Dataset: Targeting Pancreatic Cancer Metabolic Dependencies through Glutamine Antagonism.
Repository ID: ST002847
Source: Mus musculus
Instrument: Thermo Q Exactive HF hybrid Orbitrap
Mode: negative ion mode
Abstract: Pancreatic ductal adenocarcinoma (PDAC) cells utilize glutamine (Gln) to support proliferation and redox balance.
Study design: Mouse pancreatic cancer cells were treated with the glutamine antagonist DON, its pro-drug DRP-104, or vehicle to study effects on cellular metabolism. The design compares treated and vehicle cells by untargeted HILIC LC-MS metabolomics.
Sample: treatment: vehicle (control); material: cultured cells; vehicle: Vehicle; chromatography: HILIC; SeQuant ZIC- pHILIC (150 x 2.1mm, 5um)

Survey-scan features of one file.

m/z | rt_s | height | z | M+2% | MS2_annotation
324.9450 | 768 | 8.3e5 | - | - |
399.0085 | 768 | 1.9e5 | 1 | - |
280.1031 | 769 | 2.1e5 | 1 | - |
203.0665 | 772 | 3.3e5 | 1 | - |
229.0822 | 772 | 3.0e5 | 1 | - |
229.0113 | 776 | 2.5e6 | 1 | - |
270.9676 | 776 | 4.5e5 | - | - |
306.9885 | 776 | 2.7e5 | - | - |
260.0882 | 776 | 2.5e5 | 1 | - |
134.8641 | 776 | 1.9e5 | - | - |
154.9463 | 777 | 8.2e5 | - | - |
233.0773 | 777 | 4.7e5 | 1 | - |
172.9570 | 779 | 1.8e6 | - | - |
128.0090 | 779 | 1.8e6 | 1 | - |
95.9788 | 779 | 1.8e5 | - | - |
76.9688 | 780 | 1.0e6 | - | - |
145.0130 | 787 | 1.3e6 | 1 | - |
101.0231 | 787 | 7.3e5 | - | - |
333.1685 | 790 | 7.4e5 | 1 | - |
563.0763 | 791 | 3.0e5 | 1 | 5 |
322.0440 | 791 | 2.5e5 | 1 | - |
333.0589 | 792 | 5.9e7 | 1 | 2 |
667.1239 | 792 | 6.7e5 | 1 | 6 |
355.0404 | 792 | 6.5e5 | 1 | - |
114.9350 | 793 | 1.9e5 | - | - |
332.9469 | 795 | 7.6e5 | 1 | 3 |
125.8987 | 795 | 2.8e5 | - | - |
135.9698 | 795 | 2.2e5 | - | - |
170.9960 | 798 | 3.6e5 | - | - |
593.0867 | 798 | 2.6e5 | 1 | - |
234.9129 | 801 | 3.5e5 | - | - |
259.0220 | 802 | 3.1e6 | 1 | 1 |
356.9982 | 805 | 4.0e5 | 1 | - |
194.9950 | 806 | 1.8e5 | - | - |
334.8791 | 808 | 1.3e6 | - | - |
292.9225 | 808 | 3.2e5 | - | - |
78.9705 | 808 | 2.5e5 | - | - |
133.0400 | 809 | 3.9e5 | 1 | 3 |
78.9449 | 809 | 2.5e5 | - | - |
96.9683 | 810 | 1.4e7 | - | - |
176.9350 | 810 | 6.0e6 | - | - |
194.9456 | 810 | 4.8e6 | - | - |
414.8447 | 810 | 2.5e5 | - | - |
133.0130 | 812 | 3.1e7 | 1 | - |
78.9578 | 812 | 8.5e6 | - | - |
179.0551 | 812 | 3.2e6 | 1 | 1 |
115.0024 | 812 | 3.1e6 | 1 | - |
266.9666 | 812 | 3.1e5 | - | - |
71.0126 | 814 | 3.8e5 | - | - |
216.9276 | 814 | 2.8e5 | - | - |
168.9897 | 816 | 7.4e6 | 1 | - |
182.9959 | 816 | 2.0e6 | 1 | 2 |
338.9876 | 816 | 6.8e5 | 1 | 2 |
289.0322 | 816 | 6.1e5 | 1 | - |
96.9855 | 816 | 3.9e5 | - | - |
314.9044 | 816 | 2.8e5 | - | - |
78.9707 | 816 | 2.6e5 | - | - |
78.9453 | 818 | 2.1e5 | - | - |
96.9858 | 819 | 2.9e5 | - | - |
96.9515 | 819 | 2.6e5 | - | - |
535.0358 | 822 | 6.8e5 | 1 | 3 |
96.9512 | 823 | 3.0e5 | - | - |
565.0472 | 827 | 1.2e7 | 1 | 3 | Uridine diphosphate glucose, C15H24N2O17P2 [M-H]-
394.8450 | 835 | 1.8e5 | - | - |
96.9856 | 836 | 2.4e5 | - | - |
114.9350 | 836 | 1.9e5 | - | - |
254.9129 | 838 | 2.2e6 | - | - |
236.9022 | 838 | 1.8e6 | - | - |
296.8686 | 838 | 2.7e5 | - | - |
152.9852 | 841 | 1.4e6 | 1 | 1 |
96.9511 | 841 | 2.0e5 | - | - |
314.8797 | 842 | 7.8e5 | - | - |
402.9945 | 844 | 1.7e6 | 1 | 1 |
276.0063 | 847 | 3.1e5 | - | - |
271.9992 | 847 | 2.1e5 | 1 | 3 |
259.0221 | 850 | 7.0e6 | 1 | 1 |
356.9989 | 850 | 1.2e6 | 1 | 2 |
241.0113 | 850 | 6.8e5 | 1 | - |
416.9649 | 850 | 2.6e5 | 1 | 3 |
519.0503 | 850 | 2.6e5 | 1 | 4 |
262.9623 | 861 | 3.4e5 | - | - |
174.9460 | 870 | 2.3e6 | - | - |
234.9132 | 870 | 1.2e6 | - | - |
252.9238 | 870 | 4.2e5 | - | - |
312.8904 | 870 | 3.3e5 | - | - |
139.0059 | 874 | 4.7e5 | - | - |
184.9848 | 876 | 3.1e6 | 1 | 1 |
226.9413 | 878 | 5.8e5 | - | - |
128.0089 | 882 | 4.5e5 | - | - |
271.0566 | 883 | 3.4e5 | 1 | - |
289.0671 | 884 | 2.8e5 | 1 | - |
114.9350 | 887 | 2.0e5 | - | - |
132.8666 | 887 | 1.9e5 | - | - |
306.0762 | 889 | 1.0e6 | - | - |
572.1450 | 889 | 1.9e5 | 1 | 5 |
611.1442 | 891 | 3.0e6 | 1 | 4 |
305.0684 | 891 | 8.8e5 | - | - |
168.9803 | 894 | 2.1e5 | - | - |
125.8986 | 897 | 4.0e5 | - | - |
275.0880 | 897 | 2.6e5 | 1 | - |
261.0724 | 903 | 5.5e5 | 1 | 1 |
247.0566 | 903 | 4.2e5 | 1 | 1 |
226.9413 | 905 | 5.3e5 | 1 | - |
229.0460 | 905 | 4.1e5 | - | - |
244.9519 | 906 | 5.1e5 | 1 | 2 |
166.9741 | 908 | 2.7e6 | 1 | 1 |
288.9491 | 908 | 4.4e5 | - | - |
334.9565 | 908 | 1.9e5 | 1 | - |
88.9869 | 910 | 2.2e6 | 1 | - |
264.9421 | 914 | 1.4e6 | 1 | 2 |
176.9255 | 914 | 7.4e5 | - | - |
96.9761 | 914 | 4.7e5 | - | - |
252.9138 | 914 | 1.9e5 | - | - |
96.9412 | 918 | 1.3e6 | - | - |
96.9417 | 919 | 1.8e6 | - | - |
96.9760 | 920 | 2.7e6 | - | - |
194.9266 | 923 | 3.3e7 | 1 | 9 |
96.9589 | 924 | 9.9e7 | 1 | 5 |
195.9258 | 924 | 2.4e5 | - | - |
97.9579 | 926 | 5.5e5 | - | - |
236.8826 | 926 | 2.8e5 | - | - |
216.9087 | 927 | 2.6e6 | - | - |
96.9415 | 927 | 2.6e6 | - | - |
194.8780 | 927 | 6.0e5 | - | - |
79.9561 | 927 | 3.0e5 | - | - |
176.9158 | 927 | 2.8e5 | - | - |
336.8576 | 929 | 3.8e5 | - | - |
96.9421 | 931 | 1.3e6 | - | - |
96.9762 | 932 | 1.6e6 | - | - |
118.9407 | 933 | 3.4e5 | - | - |
138.9693 | 933 | 2.6e5 | - | - |
173.0082 | 935 | 1.2e6 | 1 | - |
96.9764 | 935 | 9.4e5 | - | - |
85.0283 | 935 | 3.4e5 | 1 | - |
174.9365 | 936 | 2.9e6 | - | - |
129.0181 | 936 | 8.3e5 | - | - |
252.9141 | 938 | 3.7e5 | - | - |
96.9414 | 942 | 2.5e5 | - | - |
184.9848 | 948 | 2.7e5 | - | - |
174.9460 | 949 | 1.3e6 | - | - |
139.0059 | 949 | 3.6e5 | - | - |
170.9960 | 949 | 2.6e5 | - | - |
96.9683 | 950 | 1.8e6 | - | - |
234.9132 | 950 | 7.0e5 | - | - |
125.8986 | 950 | 3.1e5 | - | - |
252.9236 | 950 | 2.4e5 | - | - |
132.8666 | 955 | 1.8e5 | - | - |
191.0665 | 961 | 2.4e5 | - | - |
111.0075 | 968 | 1.8e6 | 1 | - |
190.9717 | 968 | 2.5e5 | 1 | - |
191.0190 | 971 | 1.4e7 | 1 | 1 |
306.0762 | 973 | 7.0e5 | 1 | - |
191.0673 | 979 | 2.3e5 | - | - |
173.0082 | 981 | 4.3e5 | - | - |
386.0332 | 1005 | 1.5e6 | 1 | 5 |
579.0265 | 1009 | 1.2e6 | 1 | 3 |
338.9878 | 1009 | 1.9e5 | 1 | - |
328.0456 | 1034 | 2.5e5 | 1 | - |
114.9350 | 1057 | 2.0e5 | - | - |
165.0185 | 1081 | 1.9e5 | - | - |
114.9350 | 1085 | 1.8e5 | - | - |
194.9051 | 1109 | 1.3e6 | - | - |
114.9350 | 1109 | 1.8e5 | - | - |
116.9274 | 1113 | 1.5e6 | - | - |
114.9350 | 1118 | 2.0e5 | - | - |
128.0090 | 1132 | 2.4e6 | - | - |
145.0972 | 1157 | 8.1e5 | 1 | - |
153.1114 | 1161 | 7.7e5 | - | - |
114.9350 | 1172 | 1.9e5 | - | - |
112.9361 | 1176 | 6.1e5 | - | - |
114.9350 | 1179 | 2.1e5 | - | - |
114.9350 | 1212 | 1.9e5 | - | - |
173.1035 | 1216 | 9.8e5 | 1 | - |
183.1119 | 1219 | 1.6e6 | - | - |
138.0923 | 1220 | 2.4e5 | - | - |
114.9350 | 1221 | 1.8e5 | - | - |
114.9350 | 1246 | 1.9e5 | - | - |
114.9350 | 1262 | 1.8e5 | - | - |
114.9350 | 1272 | 1.8e5 | - | - |
114.9351 | 1285 | 1.8e5 | - | - |
114.9350 | 1323 | 1.9e5 | - | - |
94.9915 | 1333 | 1.8e5 | - | - |
114.9350 | 1344 | 1.8e5 | - | - |
114.9350 | 1350 | 1.8e5 | - | - |
95.9789 | 1358 | 2.2e5 | - | - |
172.9571 | 1361 | 3.3e6 | - | - |
154.9464 | 1361 | 1.5e6 | - | - |
166.0534 | 1361 | 1.5e6 | - | - |
232.9242 | 1361 | 4.4e5 | - | - |
173.9566 | 1367 | 2.9e5 | 1 | - |
94.9915 | 1406 | 2.4e5 | - | - |
114.9350 | 1406 | 1.8e5 | - | - |
94.9915 | 1438 | 2.6e5 | - | - |
94.9916 | 1470 | 3.2e5 | - | - |
114.9350 | 1470 | 1.8e5 | - | - |
125.8985 | 1470 | 1.8e5 | - | - |
107.9329 | 1473 | 3.5e5 | - | - |
74.9896 | 1474 | 2.8e5 | - | - |
162.9210 | 1474 | 2.7e5 | - | - |
105.9347 | 1476 | 9.1e5 | - | - |
